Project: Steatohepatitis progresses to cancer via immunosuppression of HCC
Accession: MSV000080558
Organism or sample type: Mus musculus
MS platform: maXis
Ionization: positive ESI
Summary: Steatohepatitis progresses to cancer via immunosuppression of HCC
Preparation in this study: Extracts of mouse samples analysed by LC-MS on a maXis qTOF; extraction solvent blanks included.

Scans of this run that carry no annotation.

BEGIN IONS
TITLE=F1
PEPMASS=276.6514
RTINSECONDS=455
109.105 28
112.989 16
117.089 33
137.115 20
149.012 24
154.941 19
180.953 31
183.178 100
184.072 38
213.965 35
214.948 17
231.966 22
237.994 22
239.230 43
240.112 21
240.242 24
244.954 16
246.988 20
257.208 42
267.074 17
273.143 18
275.142 21
END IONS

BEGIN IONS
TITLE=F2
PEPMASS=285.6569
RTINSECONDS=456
85.107 13
112.991 44
131.001 14
135.925 14
136.931 17
149.010 12
154.941 21
162.947 23
180.957 18
181.021 13
184.072 100
185.078 22
198.964 18
210.968 22
216.980 23
226.013 11
228.977 20
240.097 13
246.985 14
267.885 11
276.787 15
277.155 61
END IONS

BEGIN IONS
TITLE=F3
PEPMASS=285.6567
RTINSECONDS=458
104.108 52
112.991 32
118.920 25
131.002 21
148.033 10
149.012 15
158.041 18
162.948 17
180.958 29
184.073 92
198.969 31
210.963 13
210.981 12
216.976 14
228.980 18
240.098 14
255.006 14
268.151 11
273.002 21
276.898 16
277.152 100
278.973 11
END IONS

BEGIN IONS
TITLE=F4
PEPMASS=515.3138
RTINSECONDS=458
86.097 7
104.108 58
146.981 10
184.073 6
313.272 18
459.247 100
460.251 17
478.330 8
515.313 88
END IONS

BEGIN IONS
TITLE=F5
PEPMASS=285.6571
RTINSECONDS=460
83.100 14
86.101 12
104.107 43
118.922 13
131.002 11
136.933 19
143.910 14
154.936 17
158.038 14
184.071 49
192.957 19
198.970 24
228.976 11
244.023 26
247.115 13
267.162 15
268.145 23
268.301 12
269.303 14
276.877 20
277.156 100
278.773 11
END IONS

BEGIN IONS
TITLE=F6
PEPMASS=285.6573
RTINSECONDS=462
81.072 21
104.109 74
118.918 23
123.121 23
136.933 73
149.013 20
154.842 22
154.942 21
158.040 32
159.052 22
167.043 46
184.073 100
185.075 46
216.983 50
228.984 28
236.985 31
258.037 26
267.839 33
268.298 85
269.212 23
273.000 30
277.155 92
END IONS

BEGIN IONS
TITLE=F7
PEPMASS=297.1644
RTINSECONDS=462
81.072 15
85.103 15
95.089 15
104.108 17
109.100 25
111.124 20
113.139 14
121.103 21
133.104 17
155.147 22
212.124 22
239.236 29
240.098 28
268.147 21
268.973 15
270.964 17
277.151 100
279.222 17
281.888 18
286.142 43
294.143 21
295.170 37
END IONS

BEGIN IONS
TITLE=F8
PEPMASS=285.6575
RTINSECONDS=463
104.106 29
125.002 21
131.003 41
154.942 23
155.141 22
167.044 23
180.965 18
184.076 100
185.074 29
210.968 56
228.979 38
231.961 17
240.278 23
241.034 21
244.027 21
258.041 19
263.006 21
268.290 58
273.006 18
276.860 19
277.159 53
282.321 19
END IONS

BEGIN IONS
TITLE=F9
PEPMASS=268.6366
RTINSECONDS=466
83.087 16
104.107 46
124.977 15
136.931 29
140.852 13
154.942 14
167.050 13
168.074 12
180.955 12
181.961 11
184.074 100
188.926 17
195.120 15
198.971 13
210.967 16
213.955 16
216.977 15
225.220 11
228.976 28
236.984 15
244.947 15
245.109 15
END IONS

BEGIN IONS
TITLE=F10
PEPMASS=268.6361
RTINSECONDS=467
97.100 33
104.104 33
118.922 48
127.108 32
130.028 39
131.003 56
153.045 51
169.058 46
170.915 70
179.032 33
180.960 94
184.075 54
190.968 33
198.973 51
205.912 30
212.141 33
213.953 100
224.940 33
242.935 37
244.954 44
256.117 33
258.041 33
END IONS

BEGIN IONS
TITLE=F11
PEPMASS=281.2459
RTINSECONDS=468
81.066 22
97.102 27
118.921 34
125.099 17
131.002 23
136.931 83
144.940 17
154.938 53
172.952 66
184.076 35
190.961 67
192.959 35
210.966 64
216.936 17
228.980 100
240.095 20
257.142 23
260.118 17
263.235 38
269.137 26
269.159 22
281.242 31
END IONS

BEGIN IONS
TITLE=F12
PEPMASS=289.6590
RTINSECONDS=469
118.918 53
124.989 32
154.945 70
167.044 44
184.073 87
189.045 34
189.075 34
201.934 39
210.973 36
215.954 39
228.981 60
238.002 57
240.094 100
246.982 34
262.765 36
266.224 43
268.149 43
272.988 42
274.016 34
277.127 42
277.153 61
286.173 42
END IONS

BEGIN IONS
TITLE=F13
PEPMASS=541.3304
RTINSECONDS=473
86.098 9
104.108 57
146.982 11
184.073 9
339.286 16
485.264 100
486.271 21
539.318 5
541.331 52
END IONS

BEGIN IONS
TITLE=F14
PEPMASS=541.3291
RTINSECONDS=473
86.098 15
104.108 43
146.984 5
184.072 9
339.290 15
340.294 4
475.213 5
485.264 100
486.269 19
539.320 7
541.328 36
END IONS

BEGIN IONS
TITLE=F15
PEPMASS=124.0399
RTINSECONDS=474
84.961 7
124.040 100
END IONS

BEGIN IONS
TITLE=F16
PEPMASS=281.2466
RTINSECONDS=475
83.087 67
97.103 42
104.108 57
125.095 25
136.932 89
141.096 28
149.007 32
158.038 54
162.945 38
172.950 84
181.149 25
184.074 100
192.961 76
198.967 36
228.976 52
229.976 30
240.101 29
256.050 25
262.124 28
263.235 29
269.143 32
279.172 26
END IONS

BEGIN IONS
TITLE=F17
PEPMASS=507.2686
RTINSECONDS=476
104.106 12
125.000 4
140.068 3
176.990 6
184.073 61
195.003 19
269.040 4
313.272 16
327.291 13
336.294 4
337.271 4
339.292 4
365.301 16
366.310 6
373.238 4
415.221 7
445.271 4
453.342 3
489.257 4
505.265 5
505.370 6
507.271 100
END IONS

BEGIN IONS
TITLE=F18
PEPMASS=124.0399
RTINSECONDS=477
123.057 6
123.092 10
124.014 2
124.041 100
124.089 45
END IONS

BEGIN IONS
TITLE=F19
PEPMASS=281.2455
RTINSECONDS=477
106.051 28
131.003 31
136.931 100
159.036 34
172.952 58
180.959 30
184.070 86
190.967 45
196.955 26
208.177 31
211.181 29
228.980 29
237.148 26
240.105 48
243.207 33
247.002 26
255.012 40
262.120 45
263.241 45
271.127 36
279.245 26
281.246 55
END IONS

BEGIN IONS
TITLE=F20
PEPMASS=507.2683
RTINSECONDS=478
86.095 8
104.108 25
125.004 6
140.996 5
155.011 10
176.990 13
184.072 100
195.003 28
241.113 5
246.992 5
303.174 5
313.269 16
327.290 14
339.290 6
365.302 23
431.214 5
433.216 6
438.328 5
492.313 5
504.332 5
505.304 7
507.270 84
END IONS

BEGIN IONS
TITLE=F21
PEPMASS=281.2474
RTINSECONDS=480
83.089 80
98.112 38
109.104 100
118.923 26
136.930 74
139.069 30
154.942 48
167.052 53
178.168 27
184.077 78
189.163 51
191.177 27
198.971 52
228.991 29
229.984 26
240.101 32
241.110 32
246.993 44
263.235 28
269.132 32
271.133 37
272.153 43
END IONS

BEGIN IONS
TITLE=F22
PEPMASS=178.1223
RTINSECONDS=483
95.084 10
119.048 20
158.948 8
165.085 11
166.958 4
178.121 100
END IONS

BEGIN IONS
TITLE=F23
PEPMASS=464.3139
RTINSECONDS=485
95.085 3
140.069 2
155.010 3
199.150 3
292.239 4
292.299 26
293.231 3
293.298 5
295.230 3
296.305 6
310.310 6
313.278 5
320.681 3
327.292 19
349.654 3
385.205 3
390.702 3
391.277 4
431.910 2
446.314 10
450.301 3
464.311 100
END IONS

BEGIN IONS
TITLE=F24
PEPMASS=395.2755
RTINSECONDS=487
96.082 7
201.047 9
208.123 7
213.050 9
239.248 7
257.157 10
263.288 10
294.165 9
313.119 9
325.251 5
327.222 7
333.079 8
339.654 8
347.113 7
353.128 9
353.213 8
354.169 6
358.003 5
379.280 6
393.211 8
393.260 15
395.274 100
END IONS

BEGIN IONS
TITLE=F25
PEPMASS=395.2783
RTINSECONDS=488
132.987 5
135.114 4
136.120 5
154.927 4
155.014 6
169.102 5
205.189 4
245.108 6
275.151 5
279.947 5
294.157 7
325.204 7
350.242 5
359.205 4
362.019 5
374.029 6
374.218 5
375.685 7
381.701 5
383.290 4
393.256 16
395.276 100
END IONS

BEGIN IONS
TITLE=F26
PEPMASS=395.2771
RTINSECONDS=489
95.087 7
99.991 5
121.034 5
131.000 4
149.023 4
154.941 4
172.119 5
177.990 4
182.123 5
239.232 4
245.206 8
287.128 4
294.171 4
331.217 5
335.174 7
348.078 6
355.211 4
365.239 6
372.138 5
376.145 5
377.304 4
395.276 100
END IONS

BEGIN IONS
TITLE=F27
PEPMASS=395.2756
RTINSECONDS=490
141.093 6
145.018 4
155.020 3
159.120 6
168.067 4
201.035 5
210.969 4
255.233 5
265.137 4
280.189 5
303.174 5
305.176 4
311.009 4
320.252 4
322.864 5
345.224 4
357.274 5
365.251 5
377.281 5
393.144 5
393.323 4
395.277 100
END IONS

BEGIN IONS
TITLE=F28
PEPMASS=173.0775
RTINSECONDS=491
130.063 16
131.932 7
149.012 9
173.079 100
END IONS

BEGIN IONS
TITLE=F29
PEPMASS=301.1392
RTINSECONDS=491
85.014 11
88.043 24
95.087 18
149.010 11
176.944 10
182.160 10
185.018 11
185.184 12
188.923 12
189.161 10
192.187 12
210.963 10
228.978 11
229.191 11
237.872 11
241.971 14
246.925 11
258.280 14
268.316 10
281.231 11
285.232 10
301.142 100
END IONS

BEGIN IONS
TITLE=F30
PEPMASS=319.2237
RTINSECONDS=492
81.069 12
117.072 14
178.943 11
184.069 8
199.111 8
206.965 7
245.110 9
246.970 7
246.993 8
258.120 14
272.996 10
274.190 11
275.127 11
280.985 10
295.160 6
312.067 11
319.219 100
END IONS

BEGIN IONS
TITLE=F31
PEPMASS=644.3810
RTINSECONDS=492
124.074 11
134.058 12
140.070 19
152.071 12
274.137 13
335.152 11
341.301 76
395.378 9
398.054 9
475.215 10
542.315 10
549.256 32
560.332 43
561.339 12
608.352 15
626.368 25
638.593 12
641.324 9
641.425 11
642.274 10
642.434 10
644.378 100
END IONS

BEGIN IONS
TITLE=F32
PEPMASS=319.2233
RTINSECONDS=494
96.095 7
136.931 5
152.012 3
166.074 7
194.998 5
219.175 4
240.093 4
241.099 4
270.169 6
279.238 4
297.871 3
312.139 6
317.169 5
317.225 6
319.222 100
END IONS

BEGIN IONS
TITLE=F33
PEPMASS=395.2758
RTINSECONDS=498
85.104 5
95.084 6
98.988 3
124.120 2
125.131 4
155.011 41
165.166 3
172.951 3
206.970 4
208.976 2
211.128 3
239.147 6
239.232 7
336.259 2
337.210 3
353.175 2
361.692 4
362.103 3
392.933 6
393.252 10
393.291 3
395.276 100
END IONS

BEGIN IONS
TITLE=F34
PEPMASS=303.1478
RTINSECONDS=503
88.041 100
106.050 53
118.923 29
136.931 49
154.943 63
157.126 15
172.951 56
184.077 25
190.965 39
194.979 15
210.965 61
211.204 26
228.978 71
229.977 14
240.098 25
246.988 22
283.143 24
285.992 17
286.241 14
292.142 18
299.684 15
301.137 25
END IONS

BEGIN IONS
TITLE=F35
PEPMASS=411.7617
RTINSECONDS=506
121.106 5
136.041 5
136.932 57
152.069 6
154.943 48
172.951 23
190.964 12
192.956 17
196.954 6
210.967 18
211.212 7
228.979 32
246.989 17
251.937 5
285.248 5
303.194 5
321.180 6
324.741 5
359.243 13
381.234 7
394.332 6
411.763 100
END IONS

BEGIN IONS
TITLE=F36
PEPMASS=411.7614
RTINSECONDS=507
81.073 9
118.920 15
136.931 52
152.078 7
154.941 40
156.047 8
156.067 6
158.943 9
172.949 24
185.027 7
192.957 29
197.991 7
210.968 25
212.979 10
228.976 39
246.993 13
287.147 12
313.266 10
359.239 12
381.236 14
389.265 8
411.762 100
END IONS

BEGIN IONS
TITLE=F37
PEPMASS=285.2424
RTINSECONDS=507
81.071 8
85.103 15
95.086 6
123.117 3
135.119 3
182.196 6
197.912 6
200.118 3
213.185 6
228.202 4
256.968 3
265.251 3
283.262 4
285.240 100
END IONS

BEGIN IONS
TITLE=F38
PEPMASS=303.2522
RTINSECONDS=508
88.042 32
118.921 35
136.930 49
154.942 100
172.953 47
184.074 56
192.958 17
210.965 25
211.207 60
212.211 16
228.977 50
231.969 15
246.989 15
270.148 41
279.150 33
285.241 54
286.248 26
288.159 15
291.681 14
292.137 15
299.670 43
300.175 31
END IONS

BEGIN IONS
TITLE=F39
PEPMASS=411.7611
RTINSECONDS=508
81.072 31
85.028 44
118.921 31
125.131 25
132.114 34
149.012 20
154.946 37
155.010 39
161.966 19
172.947 38
177.165 25
190.960 34
192.957 62
228.976 23
239.237 42
273.019 19
299.674 22
313.275 23
355.274 23
390.217 23
393.246 33
411.760 100
END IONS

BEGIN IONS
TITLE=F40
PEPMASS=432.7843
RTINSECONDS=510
95.084 3
104.108 8
111.120 4
159.040 4
167.047 3
169.041 3
172.950 3
184.074 16
228.980 7
240.099 9
268.177 3
272.148 5
282.163 8
285.172 6
291.167 4
303.184 9
314.068 7
330.041 3
341.232 7
344.198 4
377.258 4
432.788 100
END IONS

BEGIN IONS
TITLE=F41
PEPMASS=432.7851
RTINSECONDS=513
86.096 4
104.111 7
136.935 3
166.056 3
172.953 3
184.072 8
198.957 4
228.977 5
229.220 2
249.150 2
285.174 3
285.249 4
290.897 2
299.677 7
303.180 3
304.187 2
359.250 7
366.297 4
376.363 2
378.160 2
424.285 5
432.785 100
END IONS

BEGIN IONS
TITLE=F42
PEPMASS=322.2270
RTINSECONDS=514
82.983 3
95.086 4
112.033 9
121.041 5
131.003 12
148.989 3
149.019 8
167.021 5
167.148 3
184.071 4
211.204 6
223.048 12
267.160 4
282.162 4
285.177 5
285.235 9
291.172 9
303.182 24
303.251 11
304.182 3
308.734 3
322.226 100
END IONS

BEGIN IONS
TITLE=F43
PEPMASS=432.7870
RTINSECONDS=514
88.041 4
104.110 9
112.989 3
136.932 10
162.949 5
166.055 4
180.960 4
184.074 18
240.098 6
285.176 4
285.307 3
291.167 10
295.138 3
296.058 6
303.184 21
313.268 3
359.246 10
366.308 5
372.349 3
430.299 4
430.810 3
432.786 100
END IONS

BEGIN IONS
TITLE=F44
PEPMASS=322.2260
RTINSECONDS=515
95.088 15
112.029 12
121.029 7
131.001 14
149.012 17
167.023 11
207.209 7
211.205 10
217.110 7
223.049 9
225.047 7
229.211 6
267.162 9
283.262 12
285.181 16
285.243 37
291.172 10
293.314 8
299.677 8
303.185 43
303.255 9
322.226 100
END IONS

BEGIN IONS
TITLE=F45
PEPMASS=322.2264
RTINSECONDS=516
81.070 23
112.028 15
127.006 7
158.045 7
184.073 8
211.200 9
217.125 16
237.141 7
263.146 9
267.161 9
272.158 9
282.167 8
283.263 12
285.172 8
285.245 21
291.166 20
299.673 12
303.184 47
303.225 8
303.257 10
311.690 9
322.231 100
END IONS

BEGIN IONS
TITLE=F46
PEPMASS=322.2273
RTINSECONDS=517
85.066 13
104.110 9
111.118 8
149.016 8
149.121 8
162.944 10
172.953 9
184.072 17
209.193 7
217.127 19
226.125 11
228.979 10
283.180 7
283.261 17
285.243 27
291.173 30
299.675 22
303.181 27
309.175 13
311.182 9
320.092 8
322.227 100
END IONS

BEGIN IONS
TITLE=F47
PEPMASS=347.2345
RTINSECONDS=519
79.056 5
95.088 6
112.031 13
121.105 5
131.004 9
149.012 21
167.023 9
196.112 18
211.205 6
261.218 5
275.994 9
303.194 7
317.175 15
324.732 5
325.230 5
333.727 6
335.185 19
336.191 6
337.161 5
337.729 5
345.268 29
347.238 100
END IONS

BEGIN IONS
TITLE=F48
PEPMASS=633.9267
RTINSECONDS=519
104.108 4
184.074 5
212.085 4
282.168 4
291.168 9
292.175 6
299.672 5
300.170 7
317.176 11
331.222 4
335.190 11
359.250 5
393.182 5
442.021 4
455.264 4
457.738 5
457.797 100
458.301 46
458.794 16
459.300 8
460.765 5
506.352 9
END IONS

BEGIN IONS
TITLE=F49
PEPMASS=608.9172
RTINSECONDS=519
184.071 30
282.174 9
291.170 14
299.675 20
303.184 10
317.175 9
318.184 10
327.162 8
336.194 8
341.240 9
432.785 73
433.290 24
457.794 100
458.297 51
458.766 14
458.790 17
459.293 8
477.221 8
506.362 20
507.370 11
605.418 8
606.448 8
END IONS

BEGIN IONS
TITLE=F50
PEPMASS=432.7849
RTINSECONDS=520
104.108 9
136.938 6
159.049 5
162.143 5
162.929 5
184.070 10
185.075 5
192.955 5
206.039 6
210.966 6
245.230 5
254.993 5
267.167 7
282.170 7
300.169 6
303.182 11
335.186 6
359.212 5
395.287 5
417.276 5
430.790 10
432.786 100
END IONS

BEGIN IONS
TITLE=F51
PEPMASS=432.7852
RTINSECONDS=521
86.098 8
88.038 5
104.107 10
141.843 6
149.101 5
181.030 7
184.064 6
196.111 6
205.155 5
222.023 6
240.098 6
272.846 7
282.175 8
292.875 5
303.180 13
323.240 5
341.300 5
357.219 6
359.247 12
373.755 5
430.324 9
432.784 100
END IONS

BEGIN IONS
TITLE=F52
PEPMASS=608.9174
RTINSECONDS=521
167.039 10
184.048 14
184.076 14
185.798 11
202.826 10
240.095 13
291.163 33
299.670 20
335.186 20
424.407 11
432.789 74
433.281 29
433.791 19
445.789 17
456.782 11
457.792 100
458.295 85
458.813 11
459.286 13
459.787 17
477.227 12
506.362 25
END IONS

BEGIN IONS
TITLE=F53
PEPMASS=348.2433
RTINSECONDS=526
81.074 6
111.118 6
112.029 22
121.035 4
121.105 3
149.016 8
173.098 3
195.985 4
222.999 4
223.049 9
230.134 13
237.221 11
238.241 6
293.176 5
308.332 4
311.185 20
311.255 9
312.191 10
329.196 22
329.263 12
346.261 21
348.242 100
END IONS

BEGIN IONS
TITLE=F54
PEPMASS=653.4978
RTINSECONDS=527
321.238 5
323.251 4
325.235 100
326.240 11
335.241 8
351.249 70
352.254 11
499.364 5
END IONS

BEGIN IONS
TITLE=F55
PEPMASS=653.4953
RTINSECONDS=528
293.216 4
321.238 8
322.247 14
325.188 5
325.234 100
326.230 8
335.234 7
351.249 54
352.252 41
379.277 4
486.316 5
486.837 4
499.869 6
530.336 5
END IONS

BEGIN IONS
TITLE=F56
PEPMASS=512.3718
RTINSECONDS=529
104.107 12
112.029 12
137.135 4
184.071 4
223.050 9
230.135 28
293.175 8
311.190 15
329.199 12
330.200 5
341.305 11
348.242 100
348.745 36
360.245 5
510.390 23
512.366 10
END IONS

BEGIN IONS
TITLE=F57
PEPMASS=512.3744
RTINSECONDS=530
104.107 5
112.028 8
184.072 6
193.116 5
223.048 4
230.136 20
311.188 18
329.198 8
341.300 7
348.242 100
348.746 40
349.246 8
367.217 4
510.391 19
512.376 9
END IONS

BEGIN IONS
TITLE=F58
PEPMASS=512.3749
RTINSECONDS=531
149.013 6
230.135 16
293.176 5
311.187 19
312.188 4
329.198 12
348.243 100
348.745 34
349.244 11
349.750 4
510.388 13
512.379 15
END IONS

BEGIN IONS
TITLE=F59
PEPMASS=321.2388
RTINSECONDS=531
93.068 7
171.142 7
191.106 6
207.010 7
207.165 4
241.182 3
299.133 13
305.245 7
316.720 4
319.177 4
319.224 16
321.238 100
END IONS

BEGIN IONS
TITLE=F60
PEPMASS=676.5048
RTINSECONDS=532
311.190 4
348.242 23
348.744 10
351.250 100
352.253 17
512.374 20
512.876 10
END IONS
